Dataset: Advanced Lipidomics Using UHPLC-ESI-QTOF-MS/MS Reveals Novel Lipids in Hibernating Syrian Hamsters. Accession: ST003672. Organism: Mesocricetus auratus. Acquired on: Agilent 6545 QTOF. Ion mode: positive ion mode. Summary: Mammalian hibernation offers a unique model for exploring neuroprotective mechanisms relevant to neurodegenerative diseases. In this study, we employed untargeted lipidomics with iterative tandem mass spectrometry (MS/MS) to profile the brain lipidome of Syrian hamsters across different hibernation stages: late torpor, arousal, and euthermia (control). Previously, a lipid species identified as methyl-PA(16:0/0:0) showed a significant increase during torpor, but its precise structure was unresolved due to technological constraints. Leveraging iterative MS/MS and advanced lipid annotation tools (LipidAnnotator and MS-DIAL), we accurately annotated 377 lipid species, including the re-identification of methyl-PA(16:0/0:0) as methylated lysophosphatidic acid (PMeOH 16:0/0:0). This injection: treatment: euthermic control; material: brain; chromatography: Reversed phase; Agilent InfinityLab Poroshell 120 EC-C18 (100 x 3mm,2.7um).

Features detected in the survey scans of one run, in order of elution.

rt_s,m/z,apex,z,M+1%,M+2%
700,641.545,1.4e3,-,-,-
700,729.596,1.2e3,-,-,-
700,824.517,1.2e3,-,-,-
701,409.321,6.6e3,1,23,-
701,581.552,5.9e3,1,45,-
701,423.336,5.3e3,-,-,-
701,371.317,4.7e3,1,27,-
701,443.305,4.6e3,1,36,-
701,916.646,3.9e3,1,59,-
701,798.539,3.0e3,1,52,-
701,388.394,2.8e3,-,-,-
701,884.686,2.5e3,1,77,56
701,632.590,2.2e3,-,-,-
701,862.554,2.1e3,-,-,-
701,713.568,1.5e3,-,-,-
701,932.641,1.4e3,-,-,-
701,415.274,1.3e3,-,-,-
701,429.376,1.2e3,-,-,-
701,461.286,1.1e3,-,-,-
701,479.405,1.1e3,-,-,-
701,164.128,1.0e3,-,-,-
702,782.564,4.3e3,1,38,-
702,452.394,4.1e3,1,35,-
702,702.650,3.9e3,1,44,-
702,457.321,3.5e3,1,32,-
702,567.547,3.2e3,-,-,-
702,437.352,2.3e3,-,-,-
702,563.542,2.2e3,-,-,-
702,594.588,1.8e3,-,-,-
702,391.350,1.7e3,-,-,-
702,819.675,1.6e3,-,-,-
702,701.578,1.5e3,-,-,-
702,786.539,1.4e3,-,-,-
702,140.126,1.3e3,-,-,-
702,699.551,1.3e3,-,-,-
702,910.549,1.3e3,-,-,-
702,401.348,1.2e3,-,-,-
702,884.534,1.1e3,-,-,-
702,640.537,9.8e2,-,-,-
702,596.509,9.2e2,-,-,-
702,855.659,9.2e2,-,-,-
703,505.390,3.9e3,-,-,-
703,570.457,3.8e3,-,-,-
703,149.023,3.2e3,-,-,-
703,670.636,2.5e3,-,-,-
703,340.393,2.4e3,-,-,-
703,599.536,1.5e3,-,-,-
703,405.368,1.3e3,-,-,-
703,388.318,1.1e3,-,-,-
703,667.601,1.0e3,-,-,-
703,687.557,1.0e3,-,-,-
703,196.180,9.9e2,-,-,-
703,428.378,8.7e2,-,-,-
704,395.305,6.7e3,1,28,-
704,791.602,5.7e3,-,-,-
704,602.548,5.0e3,1,50,-
704,444.379,4.5e3,1,30,-
704,562.556,4.2e3,-,-,-
704,898.700,3.9e3,1,54,-
704,369.384,3.9e3,-,-,-
704,627.492,3.6e3,-,-,-
704,652.634,3.4e3,1,45,-
704,628.498,3.0e3,1,41,-
704,888.569,2.8e3,1,49,-
704,862.635,2.7e3,-,-,-
704,885.731,2.3e3,-,-,-
704,385.378,2.1e3,-,-,-
704,572.452,1.8e3,-,-,-
704,377.330,1.6e3,-,-,-
704,541.451,1.5e3,-,-,-
704,563.467,1.3e3,-,-,-
704,725.605,1.2e3,-,-,-
704,358.368,1.1e3,-,-,-
705,831.694,6.5e3,-,-,-
705,881.565,3.6e3,-,-,-
705,605.455,3.5e3,-,-,-
705,483.409,2.6e3,-,-,-
705,938.631,2.1e3,-,-,-
705,648.556,2.1e3,-,-,-
705,727.586,2.1e3,-,-,-
705,419.315,2.0e3,-,-,-
705,853.682,1.8e3,-,-,-
705,497.425,1.7e3,-,-,-
705,585.478,1.6e3,-,-,-
705,213.009,1.5e3,-,-,-
705,350.326,1.5e3,-,-,-
705,477.369,1.4e3,-,-,-
705,870.622,1.3e3,-,-,-
705,603.508,1.2e3,-,-,-
705,538.397,1.1e3,-,-,-
705,152.143,1.1e3,-,-,-
705,450.341,1.1e3,-,-,-
705,558.439,1.0e3,-,-,-
705,684.563,9.9e2,-,-,-
705,234.185,9.4e2,-,-,-
705,485.439,8.8e2,-,-,-
706,798.601,6.2e3,1,59,-
706,369.428,4.5e3,-,-,-
706,642.545,4.5e3,1,51,-
706,828.587,4.4e3,1,59,-
706,241.003,3.0e3,-,-,-
706,850.570,2.2e3,-,-,-
706,105.029,1.4e3,-,-,-
706,506.392,1.2e3,-,-,-
706,400.345,1.2e3,-,-,-
706,464.431,1.1e3,-,-,-
706,686.564,1.1e3,-,-,-
706,552.483,1.0e3,-,-,-
706,554.530,9.6e2,-,-,-
706,409.371,8.0e2,-,-,-
707,464.358,6.6e3,1,29,-
707,792.625,5.0e3,-,-,-
707,394.352,4.0e3,1,25,-
707,512.415,3.8e3,1,38,-
707,768.589,3.2e3,1,58,-
707,579.537,2.7e3,-,-,-
707,584.473,2.3e3,-,-,-
707,798.548,2.1e3,-,-,-
707,694.638,1.4e3,1,68,-
707,732.548,9.9e2,-,-,-
708,438.379,6.2e3,1,34,-
708,668.561,6.1e3,-,-,-
708,419.351,5.6e3,-,-,-
708,906.557,5.0e3,-,-,-
708,823.569,4.9e3,-,-,-
708,556.442,3.5e3,1,49,-
708,531.476,3.1e3,-,-,-
708,623.564,2.0e3,-,-,-
708,569.433,1.9e3,-,-,-
708,367.323,1.8e3,-,-,-
708,571.461,1.7e3,-,-,-
708,268.999,1.4e3,-,-,-
708,298.346,1.1e3,-,-,-
709,526.431,5.5e3,1,40,-
709,424.363,3.9e3,-,-,-
709,972.735,3.3e3,-,-,-
709,408.368,2.6e3,-,-,-
709,644.494,2.0e3,-,-,-
709,605.550,1.9e3,-,-,-
709,494.566,1.7e3,-,-,-
709,642.592,1.5e3,-,-,-
709,830.600,1.3e3,-,-,-
709,586.461,1.2e3,-,-,-
709,421.360,9.7e2,-,-,-
709,637.584,9.4e2,-,-,-
710,482.405,6.8e3,-,-,-
710,794.604,4.6e3,-,-,-
710,540.447,3.2e3,-,-,-
710,862.690,2.9e3,-,-,-
710,447.347,2.6e3,-,-,-
710,606.459,1.6e3,-,-,-
710,364.342,9.9e2,-,-,-
711,872.727,5.9e3,1,51,-
711,869.681,5.3e3,1,63,-
711,609.593,1.9e3,-,-,-
711,659.407,1.6e3,-,-,-
712,670.579,5.3e3,1,46,-
712,551.504,3.5e3,-,-,-
712,786.604,2.1e3,-,-,-
712,700.568,1.6e3,1,72,-
712,786.662,1.3e3,-,-,-
712,712.601,1.1e3,-,-,-
713,644.561,6.6e3,-,-,-
713,924.716,4.9e3,1,59,-
713,1512.170,4.0e3,-,-,-
713,1605.241,3.4e3,-,-,-
713,825.687,2.8e3,-,-,-
713,904.646,2.5e3,1,55,-
713,742.614,2.0e3,-,-,-
713,564.429,1.5e3,-,-,-
713,672.528,1.3e3,-,-,-
714,825.618,5.5e3,-,-,-
714,516.418,3.4e3,-,-,-
714,531.408,3.3e3,-,-,-
714,313.274,3.2e3,-,-,-
714,882.566,3.1e3,1,40,-
714,870.638,3.0e3,1,53,-
714,523.511,2.8e3,-,-,-
714,946.655,2.8e3,1,59,-
714,714.588,1.9e3,-,-,-
714,591.494,1.8e3,-,-,-
714,906.618,1.8e3,-,-,-
714,823.512,1.4e3,-,-,-
714,425.366,1.3e3,-,-,-
714,699.593,1.1e3,-,-,-
714,794.547,1.1e3,-,-,-
715,155.154,4.0e3,-,-,-
715,821.666,3.8e3,-,-,-
715,614.483,3.5e3,-,-,-
715,636.639,3.1e3,-,-,-
715,858.625,2.7e3,-,-,-
715,339.289,2.6e3,-,-,-
715,595.533,2.6e3,-,-,-
715,641.508,2.0e3,-,-,-
715,739.624,1.9e3,1,73,-
715,952.642,1.4e3,-,-,-
715,910.744,1.2e3,-,-,-
715,544.455,1.0e3,-,-,-
715,1012.663,9.9e2,-,-,-
715,495.482,9.6e2,-,-,-
716,603.534,5.9e3,1,52,-
716,522.597,5.3e3,1,37,-
716,642.581,5.2e3,1,46,-
716,643.527,3.7e3,-,-,-
716,688.590,3.6e3,-,-,-
716,600.470,3.2e3,-,-,-
716,888.649,1.4e3,-,-,-
716,827.573,1.1e3,-,-,-
718,695.676,5.6e3,-,-,-
718,625.606,1.9e3,-,-,-
718,936.650,1.4e3,-,-,-
718,517.420,1.1e3,-,-,-
719,796.583,6.3e3,-,-,-
719,906.662,3.7e3,-,-,-
719,540.533,2.7e3,-,-,-
719,579.582,2.0e3,1,57,-
719,659.513,1.3e3,-,-,-
720,858.668,6.7e3,1,52,-
720,822.599,6.2e3,1,52,-
720,766.574,4.3e3,-,-,-
720,878.647,3.8e3,-,-,-
720,583.565,3.6e3,-,-,-
720,741.600,3.5e3,-,-,-
720,920.639,3.4e3,1,89,-
720,854.598,2.6e3,-,-,-
720,628.550,2.2e3,-,-,-
720,788.556,2.2e3,1,56,-
720,740.642,2.0e3,-,-,-
720,826.571,1.9e3,-,-,-
720,754.643,1.2e3,-,-,-
721,918.667,4.5e3,1,65,-
721,839.703,2.7e3,-,-,-
721,638.611,1.9e3,-,-,-
721,741.639,1.7e3,-,-,-
721,100.076,1.5e3,-,-,-
721,880.608,1.5e3,-,-,-
721,637.586,1.2e3,-,-,-
721,396.308,1.2e3,-,-,-
721,698.655,1.1e3,-,-,-
721,701.571,9.8e2,-,-,-
722,550.628,4.9e3,1,45,-
722,755.616,4.3e3,-,-,-
722,769.631,3.9e3,-,-,-
722,852.586,3.2e3,-,-,-
722,771.642,2.5e3,-,-,-
722,1062.817,2.3e3,-,-,-
722,585.445,2.1e3,-,-,-
722,729.604,1.5e3,-,-,-
722,525.499,1.1e3,-,-,-
722,169.967,1.0e3,-,-,-
723,916.683,5.6e3,-,-,-
723,650.644,4.3e3,-,-,-
723,664.588,3.7e3,-,-,-
723,680.480,2.4e3,-,-,-
723,643.597,2.3e3,-,-,-
723,554.541,1.7e3,-,-,-
723,753.635,1.5e3,-,-,-
723,758.643,1.5e3,-,-,-
723,890.664,1.5e3,-,-,-
723,682.627,1.5e3,-,-,-
723,410.324,1.4e3,-,-,-
723,694.629,1.3e3,-,-,-
723,695.630,1.3e3,-,-,-
723,568.546,1.2e3,-,-,-
723,759.523,9.4e2,-,-,-
724,764.573,5.6e3,1,56,-
724,724.690,5.5e3,1,51,-
724,857.736,5.0e3,-,-,-
724,845.677,4.4e3,-,-,-
724,670.579,4.0e3,-,-,-
724,804.654,4.0e3,1,55,-
724,806.682,3.0e3,1,83,-
724,781.667,2.9e3,1,68,-
724,737.539,2.7e3,-,-,-
724,787.554,2.4e3,-,-,-
724,894.621,2.3e3,1,69,-
724,537.532,2.3e3,-,-,-
724,873.643,2.3e3,-,-,-
724,715.590,1.4e3,-,-,-
724,753.667,1.4e3,-,-,-
724,752.658,1.2e3,-,-,-
724,711.590,1.2e3,-,-,-
724,539.515,1.2e3,-,-,-
724,601.474,1.1e3,-,-,-
725,953.733,7.0e3,1,69,-
725,537.395,5.8e3,1,32,-
725,846.621,5.6e3,1,48,-
725,868.679,5.1e3,1,63,-
725,634.612,5.0e3,1,46,-
725,685.435,4.2e3,1,46,-
725,621.520,4.0e3,1,41,-
725,656.594,3.8e3,-,-,-
725,627.567,3.7e3,-,-,-
725,104.107,3.2e3,-,-,-
725,868.603,2.8e3,1,52,-
725,608.602,2.7e3,-,-,-
725,586.540,2.6e3,-,-,-
725,397.367,2.6e3,-,-,-
725,591.496,2.5e3,-,-,-
725,920.684,2.4e3,-,-,-
725,773.538,2.2e3,-,-,-
725,628.559,2.0e3,-,-,-
725,926.734,1.9e3,1,69,-
725,737.639,1.6e3,-,-,-
725,534.443,1.5e3,-,-,-
725,890.585,1.4e3,-,-,-
725,926.782,1.0e3,-,-,-
726,672.591,6.2e3,1,51,-
726,833.705,5.3e3,-,-,-
726,1060.805,5.1e3,-,-,-
726,593.597,4.7e3,1,48,-
726,623.572,2.8e3,-,-,-
726,677.547,2.3e3,-,-,-
726,655.565,1.7e3,-,-,-
726,298.346,1.3e3,-,-,-
726,415.274,1.2e3,-,-,-
726,799.248,1.1e3,-,-,-
726,711.623,9.3e2,-,-,-
727,1086.820,5.3e3,-,-,-
727,884.573,4.8e3,1,46,-
727,695.558,4.1e3,-,-,-
727,864.690,3.7e3,-,-,-
727,892.663,3.4e3,-,-,-
727,814.633,3.1e3,-,-,-
727,599.461,3.1e3,-,-,-
727,756.625,2.5e3,-,-,-
727,401.347,1.3e3,-,-,-
727,597.579,1.1e3,-,-,-
728,932.676,6.6e3,1,61,-
728,395.305,5.9e3,-,-,-
728,443.305,4.3e3,1,31,-
728,423.336,4.2e3,1,30,-
728,1088.833,4.0e3,-,-,-
728,429.289,3.5e3,-,-,-
728,648.592,2.6e3,-,-,-
728,770.638,2.4e3,-,-,-
728,900.565,2.2e3,-,-,-
728,867.737,1.5e3,-,-,-
728,890.728,1.4e3,-,-,-
729,888.717,6.7e3,-,-,-
729,858.703,5.2e3,1,50,-
729,872.639,4.3e3,-,-,-
729,914.734,4.0e3,1,57,-
729,910.589,2.3e3,-,-,-
729,884.725,2.2e3,-,-,-
729,674.606,2.0e3,-,-,-
729,683.598,1.1e3,-,-,-
729,699.597,9.5e2,-,-,-
730,553.530,3.0e3,-,-,-
730,579.536,2.7e3,-,-,-
730,862.697,1.8e3,1,67,-
730,822.637,1.8e3,-,-,-
730,178.134,1.3e3,-,-,-
730,716.635,8.4e2,-,-,-
730,495.479,8.3e2,-,-,-
731,838.710,4.6e3,-,-,-
731,613.476,3.3e3,-,-,-
731,727.546,3.0e3,-,-,-
731,896.765,2.9e3,-,-,-
731,681.613,2.3e3,-,-,-
731,339.290,1.7e3,-,-,-
731,637.625,1.5e3,-,-,-
731,607.570,1.4e3,-,-,-
731,172.115,1.0e3,-,-,-
732,980.277,5.5e3,1,92,91
732,638.654,4.5e3,-,-,-
732,666.606,4.1e3,1,56,-
732,671.559,3.9e3,-,-,-
732,163.968,2.3e3,-,-,-
732,599.574,2.1e3,-,-,-
732,631.566,1.6e3,1,58,-
732,657.610,1.3e3,-,-,-
732,688.520,1.2e3,-,-,-
732,577.518,9.6e2,-,-,-
733,622.613,5.5e3,-,-,-
733,603.532,4.7e3,1,44,-
733,644.595,4.2e3,-,-,-
733,551.542,2.3e3,-,-,-
733,598.577,2.1e3,-,-,-
733,712.692,1.3e3,-,-,-
733,616.586,1.1e3,-,-,-
733,646.599,8.8e2,-,-,-
734,776.652,4.7e3,1,48,17
734,824.652,2.8e3,-,-,-
734,625.604,2.0e3,-,-,-
734,600.559,1.9e3,-,-,-
734,411.383,1.8e3,-,-,-
734,605.511,1.7e3,-,-,-
734,664.670,1.6e3,-,-,-
734,128.125,1.5e3,-,-,-
734,875.266,1.4e3,-,-,-
735,790.676,6.0e3,1,58,-
735,868.665,3.8e3,1,56,-
735,860.718,3.7e3,1,53,68
735,697.611,2.8e3,1,57,-
735,838.627,1.7e3,-,-,-
735,769.664,1.3e3,-,-,-
735,768.673,1.1e3,-,-,-
736,772.621,7.0e3,1,58,-
736,798.639,6.1e3,1,54,-
